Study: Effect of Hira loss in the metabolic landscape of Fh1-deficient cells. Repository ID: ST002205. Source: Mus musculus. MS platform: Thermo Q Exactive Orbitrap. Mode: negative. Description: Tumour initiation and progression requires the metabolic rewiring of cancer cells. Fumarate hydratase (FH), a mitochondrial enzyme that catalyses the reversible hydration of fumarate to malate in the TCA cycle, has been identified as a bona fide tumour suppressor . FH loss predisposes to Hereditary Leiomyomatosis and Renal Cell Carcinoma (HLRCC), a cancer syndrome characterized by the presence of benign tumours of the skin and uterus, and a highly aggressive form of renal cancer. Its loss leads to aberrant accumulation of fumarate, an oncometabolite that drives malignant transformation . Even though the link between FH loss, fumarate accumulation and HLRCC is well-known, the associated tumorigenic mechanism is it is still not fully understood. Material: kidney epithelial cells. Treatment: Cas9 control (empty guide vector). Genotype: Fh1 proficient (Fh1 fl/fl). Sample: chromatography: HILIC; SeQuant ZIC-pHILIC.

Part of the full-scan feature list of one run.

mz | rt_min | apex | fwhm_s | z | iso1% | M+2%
125.900 | 13.94 | 1.0e5 | 12 | - | - | -
481.978 | 13.96 | 3.6e5 | 37 | 1 | 14 | -
194.901 | 13.96 | 2.2e5 | 81 | - | - | -
191.011 | 13.96 | 1.2e5 | 11 | - | - | -
173.009 | 13.98 | 7.1e5 | 23 | 1 | 5 | -
178.885 | 13.98 | 5.3e5 | 77 | - | - | -
198.894 | 13.98 | 1.5e5 | 78 | - | - | -
315.880 | 13.98 | 9.7e4 | 28 | - | - | -
111.009 | 14.00 | 5.7e5 | 13 | - | - | -
197.895 | 14.00 | 5.4e5 | 78 | 1 | 14 | -
191.011 | 14.00 | 1.1e5 | 28 | - | - | -
248.024 | 14.03 | 1.3e5 | 11 | - | - | -
98.967 | 14.05 | 1.7e5 | 22 | - | - | -
93.035 | 14.07 | 1.0e6 | 11 | - | - | -
78.959 | 14.07 | 8.9e5 | 7 | - | - | -
147.030 | 14.09 | 8.6e5 | 14 | 1 | 6 | -
129.020 | 14.13 | 4.1e5 | 26 | - | - | -
144.759 | 14.13 | 1.1e5 | 9 | - | - | -
87.009 | 14.19 | 3.9e5 | 13 | - | - | -
103.040 | 14.19 | 9.2e4 | 142 | - | - | -
314.962 | 14.21 | 1.2e5 | 72 | - | - | -
172.001 | 14.21 | 9.6e4 | 115 | - | - | -
236.903 | 14.23 | 4.3e5 | 74 | - | - | -
78.959 | 14.27 | 9.5e5 | 39 | - | - | -
125.900 | 14.29 | 1.1e5 | 11 | - | - | -
98.967 | 14.31 | 1.4e5 | 5 | - | - | -
233.031 | 14.33 | 1.6e5 | 9 | - | - | -
273.884 | 14.33 | 1.2e5 | 39 | - | - | -
73.029 | 14.35 | 4.2e5 | 85 | - | - | -
145.014 | 14.35 | 1.4e5 | 131 | - | - | -
138.020 | 14.37 | 7.4e5 | 42 | - | - | -
275.873 | 14.37 | 2.0e5 | 44 | - | - | -
125.900 | 14.37 | 1.0e5 | 15 | - | - | -
314.881 | 14.39 | 8.0e5 | 67 | - | - | -
392.858 | 14.39 | 1.2e5 | 26 | - | - | -
272.924 | 14.39 | 9.2e4 | 30 | - | - | -
129.092 | 14.40 | 9.4e5 | 137 | - | - | -
111.009 | 14.40 | 8.4e5 | 19 | - | - | -
87.009 | 14.40 | 3.8e5 | 8 | - | - | -
352.850 | 14.40 | 2.7e5 | 47 | 1 | 25 | -
191.011 | 14.40 | 1.3e5 | 18 | - | - | -
176.896 | 14.40 | 9.0e4 | 36 | - | - | -
348.903 | 14.42 | 1.4e5 | 85 | - | - | -
332.891 | 14.42 | 1.2e5 | 61 | - | - | -
272.884 | 14.44 | 5.9e5 | 126 | - | - | -
374.847 | 14.54 | 1.5e5 | 55 | - | - | -
118.918 | 14.54 | 1.4e5 | 164 | - | - | -
255.913 | 14.54 | 1.1e5 | 69 | - | - | -
83.014 | 14.54 | 9.1e4 | 235 | - | - | -
174.989 | 14.58 | 1.2e5 | 7 | - | - | -
87.009 | 14.60 | 4.0e5 | 6 | - | - | -
191.011 | 14.62 | 1.8e5 | 11 | - | - | -
85.029 | 14.64 | 3.1e5 | 11 | - | - | -
336.888 | 14.66 | 1.3e5 | 50 | - | - | -
87.009 | 14.68 | 4.2e5 | 5 | - | - | -
216.929 | 14.68 | 2.8e5 | 112 | - | - | -
265.058 | 14.68 | 1.8e5 | 13 | - | - | -
319.064 | 14.68 | 1.7e5 | 13 | - | - | -
235.954 | 14.68 | 1.3e5 | 11 | - | - | -
385.017 | 14.68 | 9.9e4 | 12 | - | - | -
129.056 | 14.70 | 3.2e5 | 230 | - | - | -
195.051 | 14.70 | 1.8e5 | 122 | - | - | -
125.900 | 14.70 | 9.9e4 | 28 | - | - | -
428.017 | 14.70 | 9.1e4 | 53 | - | - | -
93.035 | 14.72 | 1.0e6 | 33 | - | - | -
358.901 | 14.77 | 4.9e5 | 13 | - | - | -
80.917 | 14.77 | 2.8e5 | 64 | - | - | -
209.009 | 14.79 | 2.4e5 | 9 | - | - | -
78.919 | 14.81 | 2.5e5 | 70 | - | - | -
78.959 | 14.83 | 6.0e5 | 17 | - | - | -
196.903 | 14.83 | 1.5e5 | 129 | - | - | -
275.873 | 14.83 | 1.0e5 | 13 | - | - | -
331.902 | 14.83 | 1.0e5 | 70 | - | - | -
80.917 | 14.85 | 2.9e5 | 5 | - | - | -
112.937 | 14.85 | 1.7e5 | 14 | - | - | -
352.850 | 14.85 | 1.2e5 | 14 | - | - | -
138.020 | 14.87 | 7.9e5 | 54 | - | - | -
274.873 | 14.87 | 6.0e5 | 15 | - | - | -
93.035 | 14.89 | 1.0e6 | 12 | - | - | -
87.009 | 14.89 | 4.2e5 | 7 | - | - | -
338.989 | 14.89 | 3.2e5 | 89 | - | - | -
117.929 | 14.89 | 1.7e5 | 133 | - | - | -
195.906 | 14.91 | 6.0e5 | 143 | - | - | -
191.027 | 14.91 | 1.8e5 | 37 | - | - | -
521.985 | 14.91 | 1.1e5 | 50 | - | - | -
192.912 | 14.93 | 2.2e5 | 124 | - | - | -
85.029 | 14.95 | 3.1e5 | 18 | - | - | -
320.063 | 14.95 | 1.7e5 | 8 | - | - | -
125.097 | 14.95 | 1.0e5 | 266 | - | - | -
131.083 | 15.01 | 7.6e5 | 13 | 1 | 5 | -
191.029 | 15.01 | 1.9e5 | 64 | - | - | -
140.072 | 15.03 | 6.6e5 | 61 | - | - | -
87.009 | 15.03 | 4.3e5 | 10 | - | - | -
271.082 | 15.03 | 2.6e5 | 14 | - | - | -
293.064 | 15.03 | 1.6e5 | 14 | - | - | -
195.086 | 15.03 | 1.5e5 | 15 | - | - | -
235.954 | 15.03 | 1.4e5 | 14 | - | - | -
143.916 | 15.03 | 1.2e5 | 146 | - | - | -
156.078 | 15.03 | 1.1e5 | 12 | - | - | -
191.011 | 15.05 | 2.2e5 | 36 | - | - | -
174.102 | 15.05 | 1.2e5 | 13 | - | - | -
93.035 | 15.07 | 1.0e6 | 6 | - | - | -
210.992 | 15.11 | 1.1e5 | 10 | - | - | -
78.959 | 15.12 | 5.3e5 | 9 | - | - | -
80.917 | 15.12 | 2.9e5 | 12 | - | - | -
125.900 | 15.12 | 8.3e4 | 22 | - | - | -
78.919 | 15.14 | 2.7e5 | 8 | - | - | -
114.933 | 15.16 | 1.3e5 | 7 | - | - | -
87.009 | 15.18 | 4.0e5 | 7 | - | - | -
275.873 | 15.22 | 1.1e5 | 37 | - | - | -
274.873 | 15.26 | 6.1e5 | 36 | - | - | -
80.917 | 15.26 | 3.6e5 | 13 | - | - | -
80.965 | 15.26 | 2.7e5 | 11 | - | - | -
390.869 | 15.26 | 1.3e5 | 67 | - | - | -
129.092 | 15.28 | 8.8e5 | 6 | - | - | -
372.972 | 15.28 | 1.3e5 | 50 | - | - | -
426.891 | 15.30 | 1.0e5 | 62 | - | - | -
93.035 | 15.32 | 1.0e6 | 7 | - | - | -
87.009 | 15.32 | 4.3e5 | 6 | - | - | -
85.029 | 15.32 | 3.0e5 | 14 | - | - | -
352.850 | 15.32 | 1.2e5 | 39 | - | - | -
194.902 | 15.32 | 9.8e4 | 22 | - | - | -
196.976 | 15.34 | 9.8e5 | 9 | 1 | 6 | 5
129.092 | 15.34 | 8.5e5 | 11 | - | - | -
174.938 | 15.34 | 9.3e4 | 32 | - | - | -
152.987 | 15.34 | 9.0e4 | 26 | - | - | -
94.993 | 15.38 | 2.8e5 | 99 | - | - | -
198.954 | 15.38 | 9.2e4 | 209 | - | - | -
312.892 | 15.40 | 6.8e5 | 100 | - | - | -
313.891 | 15.40 | 1.2e5 | 67 | - | - | -
98.967 | 15.42 | 1.6e5 | 139 | - | - | -
93.035 | 15.44 | 1.0e6 | 29 | - | - | -
85.029 | 15.44 | 3.4e5 | 6 | - | - | -
254.982 | 15.44 | 2.4e5 | 11 | - | - | -
408.880 | 15.44 | 1.4e5 | 42 | 1 | 28 | -
125.900 | 15.44 | 9.2e4 | 23 | - | - | -
390.951 | 15.46 | 1.0e5 | 42 | - | - | -
155.002 | 15.46 | 9.1e4 | 80 | - | - | -
234.914 | 15.47 | 8.6e5 | 106 | - | - | -
129.033 | 15.47 | 3.3e5 | 9 | - | - | -
294.994 | 15.47 | 3.0e5 | 104 | - | - | -
348.913 | 15.47 | 2.3e5 | 56 | - | - | -
191.029 | 15.47 | 2.0e5 | 42 | - | - | -
330.902 | 15.49 | 6.0e5 | 100 | - | - | -
78.919 | 15.49 | 3.4e5 | 21 | - | - | -
294.881 | 15.49 | 9.4e4 | 76 | - | - | -
87.009 | 15.53 | 4.3e5 | 15 | - | - | -
253.924 | 15.53 | 1.5e5 | 88 | - | - | -
235.914 | 15.53 | 9.3e4 | 95 | - | - | -
80.917 | 15.55 | 3.9e5 | 15 | - | - | -
80.965 | 15.55 | 2.5e5 | 18 | - | - | -
229.072 | 15.55 | 1.6e5 | 172 | - | - | -
76.970 | 15.57 | 2.3e5 | 35 | - | - | -
175.947 | 15.59 | 1.0e5 | 111 | - | - | -
254.921 | 15.59 | 9.6e4 | 85 | - | - | -
330.862 | 15.61 | 1.5e5 | 61 | - | - | -
112.012 | 15.61 | 1.1e5 | 103 | - | - | -
129.092 | 15.63 | 8.6e5 | 12 | - | - | -
191.029 | 15.63 | 2.1e5 | 23 | - | - | -
293.998 | 15.63 | 1.0e5 | 90 | - | - | -
129.033 | 15.65 | 3.4e5 | 13 | - | - | -
312.973 | 15.65 | 1.5e5 | 93 | - | - | -
125.900 | 15.65 | 1.1e5 | 15 | - | - | -
80.917 | 15.67 | 3.9e5 | 8 | - | - | -
87.009 | 15.73 | 4.2e5 | 9 | - | - | -
85.029 | 15.73 | 3.2e5 | 8 | - | - | -
282.099 | 15.73 | 1.1e5 | 109 | - | - | -
125.900 | 15.73 | 1.1e5 | 9 | - | - | -
105.019 | 15.79 | 1.5e5 | 266 | - | - | -
332.860 | 15.79 | 1.5e5 | 85 | - | - | -
254.883 | 15.81 | 5.1e5 | 95 | - | - | -
191.012 | 15.81 | 2.1e5 | 76 | - | - | -
170.082 | 15.81 | 1.2e5 | 165 | - | - | -
129.092 | 15.83 | 8.9e5 | 12 | - | - | -
87.009 | 15.83 | 4.4e5 | 12 | - | - | -
125.900 | 15.86 | 9.5e4 | 15 | - | - | -
129.092 | 15.92 | 8.9e5 | 11 | - | - | -
252.885 | 15.94 | 4.8e5 | 96 | - | - | -
80.917 | 15.94 | 4.4e5 | 15 | - | - | -
78.919 | 15.94 | 3.7e5 | 28 | - | - | -
172.026 | 15.96 | 1.3e5 | 129 | - | - | -
191.012 | 15.98 | 1.9e5 | 21 | - | - | -
140.072 | 16.00 | 7.0e5 | 75 | - | - | -
215.057 | 16.00 | 2.9e5 | 144 | - | - | -
201.077 | 16.02 | 1.4e5 | 128 | - | - | -
191.033 | 16.02 | 8.9e4 | 34 | - | - | -
87.009 | 16.06 | 4.4e5 | 9 | - | - | -
80.917 | 16.06 | 4.2e5 | 14 | - | - | -
129.033 | 16.08 | 3.6e5 | 20 | - | - | -
191.029 | 16.08 | 1.8e5 | 18 | - | - | -
260.874 | 16.08 | 9.9e4 | 16 | - | - | -
184.062 | 16.10 | 3.3e5 | 123 | 1 | 10 | -
90.971 | 16.10 | 1.8e5 | 242 | - | - | -
240.088 | 16.10 | 1.1e5 | 64 | - | - | -
219.186 | 16.10 | 8.9e4 | 23 | - | - | -
85.029 | 16.12 | 3.1e5 | 14 | - | - | -
191.012 | 16.12 | 1.8e5 | 25 | - | - | -
93.035 | 16.14 | 1.0e6 | 13 | - | - | -
80.965 | 16.14 | 2.7e5 | 71 | - | - | -
286.014 | 16.14 | 9.5e4 | 110 | - | - | -
